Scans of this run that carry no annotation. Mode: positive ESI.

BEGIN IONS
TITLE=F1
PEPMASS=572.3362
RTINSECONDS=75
86.0983 1
125.0001 1
184.0732 41
256.2999 23
257.3038 17
542.3171 1
554.3314 1
570.5089 1
572.3323 100
END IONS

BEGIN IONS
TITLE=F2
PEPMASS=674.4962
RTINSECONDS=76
256.2985 4
491.3337 2
503.3029 6
557.1602 4
614.1785 100
615.3501 2
616.1749 47
657.3305 3
657.4894 4
674.5052 73
END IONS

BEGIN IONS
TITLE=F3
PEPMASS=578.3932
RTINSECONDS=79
104.1072 2
184.0739 11
451.1647 3
502.3301 7
520.3392 100
561.2748 3
578.3926 14
END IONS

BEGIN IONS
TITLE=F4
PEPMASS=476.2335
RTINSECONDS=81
74.0973 3
74.1033 2
228.9462 3
335.0766 4
375.1213 3
419.0831 12
431.1749 100
435.1195 70
435.1612 2
476.2312 47
END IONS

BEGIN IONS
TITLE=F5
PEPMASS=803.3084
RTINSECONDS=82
256.3004 49
257.3031 26
417.0861 2
433.1212 19
520.3314 2
542.3088 1
543.3322 2
616.1913 1
800.7307 1
803.3082 100
END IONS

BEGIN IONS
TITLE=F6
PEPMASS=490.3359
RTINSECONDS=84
59.0633 2
88.1135 100
431.1814 2
490.3380 97
END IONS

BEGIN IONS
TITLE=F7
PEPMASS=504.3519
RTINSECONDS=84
102.1292 100
361.2698 3
362.2773 4
363.2870 21
431.1396 4
445.2397 9
486.2894 5
487.2009 12
487.3590 4
504.3532 98
END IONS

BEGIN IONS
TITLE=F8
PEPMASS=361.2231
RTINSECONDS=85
111.0092 17
129.0181 77
133.0675 8
139.0016 16
163.0729 9
185.0815 100
189.1286 12
259.1553 62
287.1477 10
361.2255 53
END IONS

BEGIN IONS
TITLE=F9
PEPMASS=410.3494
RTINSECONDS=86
89.0619 11
133.0862 19
239.1505 62
333.2797 10
347.2917 9
350.1681 22
375.2917 26
393.2668 17
393.3207 96
410.3436 100
END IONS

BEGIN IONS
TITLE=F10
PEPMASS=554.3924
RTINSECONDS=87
184.0734 28
313.2699 1
478.3275 5
496.3398 100
519.4042 2
537.4202 1
554.3925 14
END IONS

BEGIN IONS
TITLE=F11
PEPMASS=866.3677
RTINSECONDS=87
498.1470 2
521.1363 8
594.1660 15
638.1573 100
656.1628 6
866.3655 100
END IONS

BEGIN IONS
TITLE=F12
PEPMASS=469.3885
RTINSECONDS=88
291.2300 17
349.1662 17
349.3436 7
367.3577 13
397.3439 12
405.3741 4
415.3550 71
433.3665 77
451.3715 10
469.3876 100
END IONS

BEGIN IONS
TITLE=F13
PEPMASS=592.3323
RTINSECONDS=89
119.0861 9
133.0653 2
279.1219 5
413.1882 5
518.3215 3
533.2663 17
534.2946 4
547.2719 20
557.4662 2
592.3306 100
END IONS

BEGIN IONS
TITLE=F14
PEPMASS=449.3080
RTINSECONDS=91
185.0819 24
186.0853 23
274.1075 19
329.1631 30
330.1631 44
362.2275 28
403.2315 22
404.2311 100
414.1073 20
432.2108 48
END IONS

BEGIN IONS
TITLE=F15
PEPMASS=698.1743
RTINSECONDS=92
498.1464 1
521.1427 12
550.1765 2
552.1550 1
579.1467 2
594.1689 17
638.1568 100
656.1620 3
656.2000 1
698.1804 46
END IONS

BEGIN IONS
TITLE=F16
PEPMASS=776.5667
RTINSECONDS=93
133.0856 2
496.3464 3
518.3214 2
547.3428 2
591.3637 7
616.1807 6
617.1768 13
718.4379 2
759.5444 5
776.5731 100
END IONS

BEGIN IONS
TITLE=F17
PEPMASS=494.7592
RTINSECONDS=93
147.0199 2
184.0730 3
229.0036 65
256.2919 16
375.1858 12
435.1663 100
436.1920 4
477.2116 61
478.2195 16
END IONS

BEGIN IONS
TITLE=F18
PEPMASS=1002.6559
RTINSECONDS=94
104.1074 1
496.3387 6
497.3428 1
510.3504 1
518.3195 8
534.2908 4
616.1767 1
991.6671 21
992.6669 2
1002.6528 100
END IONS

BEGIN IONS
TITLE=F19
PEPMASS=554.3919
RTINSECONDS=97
104.1085 3
184.0732 13
478.3279 8
496.3386 100
554.3906 13
END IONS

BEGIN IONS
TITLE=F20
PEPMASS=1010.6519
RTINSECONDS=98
459.2469 1
496.3389 2
518.3184 14
519.3273 1
534.2913 3
544.3340 3
762.9797 3
811.4777 2
991.6685 1
1010.6414 100
END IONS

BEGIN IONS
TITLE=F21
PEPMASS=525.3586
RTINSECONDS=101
59.0651 2
104.1085 3
184.0734 11
185.0772 7
186.0785 7
187.0849 2
484.1729 2
507.3542 10
518.3226 3
525.3624 100
END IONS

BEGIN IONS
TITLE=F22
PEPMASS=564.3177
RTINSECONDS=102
88.1133 34
133.0667 4
279.1232 5
339.2503 5
340.2538 8
413.1933 12
435.1700 6
547.2454 5
547.2750 15
564.3220 100
END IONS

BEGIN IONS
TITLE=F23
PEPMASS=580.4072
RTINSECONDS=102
104.1085 2
184.0729 12
497.0856 2
504.3433 5
522.3550 100
539.1354 4
580.4050 18
END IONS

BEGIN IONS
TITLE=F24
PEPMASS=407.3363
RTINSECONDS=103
89.0620 51
133.0843 66
149.0196 28
155.0080 27
221.1300 41
239.1482 84
308.2694 45
347.0331 24
347.2092 30
407.3328 100
END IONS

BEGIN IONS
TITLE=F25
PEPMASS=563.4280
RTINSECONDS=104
247.1646 2
339.2494 27
459.1683 1
504.2411 1
545.4233 1
563.4268 100
END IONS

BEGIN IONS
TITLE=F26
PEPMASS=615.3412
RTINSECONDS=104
89.0621 8
133.0857 15
177.1132 8
415.2560 49
416.2567 51
497.1495 6
556.1599 15
556.1808 7
598.4557 15
615.3434 100
END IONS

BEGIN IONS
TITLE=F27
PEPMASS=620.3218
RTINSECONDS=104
88.1133 2
104.1084 3
184.0724 7
321.2113 3
445.2000 2
457.1982 4
501.2280 3
504.2764 7
560.2975 11
620.3189 100
END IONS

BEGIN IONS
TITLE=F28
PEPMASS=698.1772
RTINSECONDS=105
284.3289 3
498.1468 1
521.1357 11
550.1703 1
579.1388 1
594.1662 18
638.1556 100
656.1671 5
698.1739 55
END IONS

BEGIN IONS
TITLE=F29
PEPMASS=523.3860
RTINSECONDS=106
86.0982 4
104.1083 21
105.1113 5
125.0003 6
184.0735 100
185.0768 30
340.2929 6
446.2726 2
505.3471 56
521.6919 3
END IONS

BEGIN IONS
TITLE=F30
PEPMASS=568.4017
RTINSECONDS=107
184.0740 30
492.3448 4
509.2670 3
510.3524 100
523.3586 2
551.2928 2
568.4054 22
END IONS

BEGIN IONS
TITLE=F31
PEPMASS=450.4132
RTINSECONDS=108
88.1143 75
321.0338 9
367.1969 8
414.3547 13
415.2321 8
415.3245 15
432.3527 11
433.1590 66
433.2274 10
450.4143 100
END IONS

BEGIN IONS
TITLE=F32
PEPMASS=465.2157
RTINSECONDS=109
119.0846 9
197.0751 11
220.1248 33
235.1486 100
237.1631 25
281.1108 11
313.1327 12
331.1449 49
448.3519 10
465.2203 37
END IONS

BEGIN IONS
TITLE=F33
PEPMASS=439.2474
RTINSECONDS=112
119.0863 2
133.0647 3
135.0807 7
207.1012 4
263.1294 4
305.1783 2
319.1952 100
320.1974 3
379.2188 16
439.2473 58
END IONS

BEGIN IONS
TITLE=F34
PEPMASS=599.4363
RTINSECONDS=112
59.0630 1
219.1743 1
319.1948 100
337.2004 1
470.2203 2
511.3437 1
512.3671 4
526.2903 3
599.4320 65
END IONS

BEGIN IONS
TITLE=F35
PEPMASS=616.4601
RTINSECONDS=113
89.0607 4
133.0866 10
177.1120 4
415.2528 9
416.2563 20
417.2591 28
497.1387 6
498.1485 23
557.1631 100
599.4590 9
END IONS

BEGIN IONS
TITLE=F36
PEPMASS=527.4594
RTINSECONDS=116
89.0613 17
133.0868 32
134.0895 10
177.1119 14
178.1159 7
221.1382 5
327.2021 61
328.2046 100
510.1906 8
510.4059 38
END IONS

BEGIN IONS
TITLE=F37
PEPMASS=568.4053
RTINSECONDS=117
104.1078 3
184.0732 11
492.3435 7
510.3544 100
568.4081 16
END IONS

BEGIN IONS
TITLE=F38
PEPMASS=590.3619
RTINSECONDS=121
59.0638 100
88.1137 22
102.1292 48
119.0863 31
133.0652 9
263.1281 14
397.2011 15
531.2733 94
532.3356 12
588.4482 8
END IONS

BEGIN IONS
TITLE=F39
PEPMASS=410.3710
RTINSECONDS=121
59.0634 33
151.0750 11
163.0724 8
165.0922 15
177.0910 10
178.0952 11
308.2327 10
374.3192 10
392.3242 13
410.3723 100
END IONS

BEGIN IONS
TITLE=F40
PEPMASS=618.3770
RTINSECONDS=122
88.1141 54
119.0862 1
397.2032 1
531.2729 4
559.1674 1
616.4107 1
618.3766 100
END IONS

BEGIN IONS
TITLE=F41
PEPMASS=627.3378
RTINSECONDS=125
97.0776 48
139.1240 6
231.1745 4
507.3378 5
532.2744 6
554.2307 10
616.1625 5
616.1829 13
617.1781 4
627.3414 100
END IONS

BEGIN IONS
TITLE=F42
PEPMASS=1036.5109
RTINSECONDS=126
119.0854 4
133.0640 1
263.1282 2
307.1181 2
397.1998 6
411.1796 3
489.2163 1
531.2725 100
548.3000 41
1036.5073 29
END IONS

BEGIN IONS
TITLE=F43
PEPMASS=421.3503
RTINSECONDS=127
89.0581 14
133.0880 15
177.1059 11
185.0836 12
239.1468 100
257.0062 13
361.2200 35
385.3035 18
404.2742 9
421.3445 90
END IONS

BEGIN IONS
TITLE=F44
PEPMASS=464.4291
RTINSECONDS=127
88.1135 83
171.1377 66
207.0368 8
281.0501 9
292.3023 42
310.3145 27
429.3362 9
446.2961 18
447.3499 19
464.4323 100
END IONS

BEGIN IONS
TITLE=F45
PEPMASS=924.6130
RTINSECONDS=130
133.0858 2
195.1238 31
377.3250 66
394.3512 100
531.2686 7
553.2724 3
668.1701 5
804.3494 2
864.6040 4
924.6118 27
END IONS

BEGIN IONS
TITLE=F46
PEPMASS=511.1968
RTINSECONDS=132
104.1118 1
184.0741 6
251.2012 1
295.1954 2
328.2847 1
453.1617 1
453.1830 1
455.1344 27
493.3366 3
511.1978 100
END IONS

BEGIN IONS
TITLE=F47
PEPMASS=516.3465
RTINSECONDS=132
133.0643 15
169.1007 4
199.1115 4
265.1743 3
295.1932 6
349.1744 18
396.2831 4
457.2779 35
473.2582 4
516.3482 100
END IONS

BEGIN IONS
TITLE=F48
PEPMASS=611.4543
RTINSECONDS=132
280.2314 2
295.1942 100
313.2060 2
355.2174 4
524.3691 6
551.4335 90
553.2563 11
558.4583 4
576.4728 9
594.4772 9
END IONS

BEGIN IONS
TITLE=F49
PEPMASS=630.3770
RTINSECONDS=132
100.1134 5
119.0861 6
133.0644 2
263.1284 3
397.2018 4
416.2548 2
417.2581 2
531.2719 20
571.3284 2
630.3774 100
END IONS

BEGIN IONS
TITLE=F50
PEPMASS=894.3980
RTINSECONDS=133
498.1483 1
521.1373 7
594.1665 14
638.1556 91
656.1668 7
894.3939 100
END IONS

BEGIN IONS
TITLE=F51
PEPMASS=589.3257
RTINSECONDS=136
59.0634 13
311.2521 1
531.2678 1
547.3530 1
587.4585 1
589.3254 100
END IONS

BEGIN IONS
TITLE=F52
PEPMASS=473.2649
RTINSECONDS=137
59.0625 22
295.1928 31
353.1422 5
353.2263 5
353.2386 3
378.9171 3
413.2700 9
455.3533 3
456.3341 4
473.2652 100
END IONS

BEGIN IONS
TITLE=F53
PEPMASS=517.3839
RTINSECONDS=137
223.0525 5
237.1473 8
239.1620 9
241.1947 3
293.2117 3
321.2447 2
349.0583 3
405.1261 17
461.1873 49
517.3857 100
END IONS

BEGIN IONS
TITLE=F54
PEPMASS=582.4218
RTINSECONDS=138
104.1080 2
184.0737 10
506.3601 7
524.3693 100
582.4221 14
END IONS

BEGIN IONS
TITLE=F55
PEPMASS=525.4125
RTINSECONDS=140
86.0978 4
104.1081 23
105.1109 7
125.0001 7
184.0734 100
185.0769 32
342.3088 7
448.2914 4
507.3638 70
523.7031 4
END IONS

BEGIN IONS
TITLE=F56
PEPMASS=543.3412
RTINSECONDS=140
104.1077 8
328.2113 3
330.2122 3
341.3012 4
395.1670 3
459.2209 4
506.2951 5
506.3579 13
513.8120 7
543.3425 100
END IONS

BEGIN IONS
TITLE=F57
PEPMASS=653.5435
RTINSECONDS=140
59.0632 11
123.0922 3
184.0715 1
185.0796 1
298.2407 1
524.3683 1
546.3511 1
580.2151 1
636.2841 3
653.5393 100
END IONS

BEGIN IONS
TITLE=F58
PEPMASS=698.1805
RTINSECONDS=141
498.1464 2
521.1395 12
546.3484 1
550.1681 1
579.1478 2
594.1668 20
638.1561 100
639.3622 2
656.1683 5
698.1783 50
END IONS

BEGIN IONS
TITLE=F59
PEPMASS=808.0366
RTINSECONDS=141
104.1081 2
341.3081 1
487.2809 23
544.6024 2
546.3483 100
547.3552 3
553.2662 2
808.0330 23
END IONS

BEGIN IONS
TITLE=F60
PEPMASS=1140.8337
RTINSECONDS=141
487.2797 5
524.3741 1
546.3514 100
547.3561 3
548.3554 1
1140.8330 73
END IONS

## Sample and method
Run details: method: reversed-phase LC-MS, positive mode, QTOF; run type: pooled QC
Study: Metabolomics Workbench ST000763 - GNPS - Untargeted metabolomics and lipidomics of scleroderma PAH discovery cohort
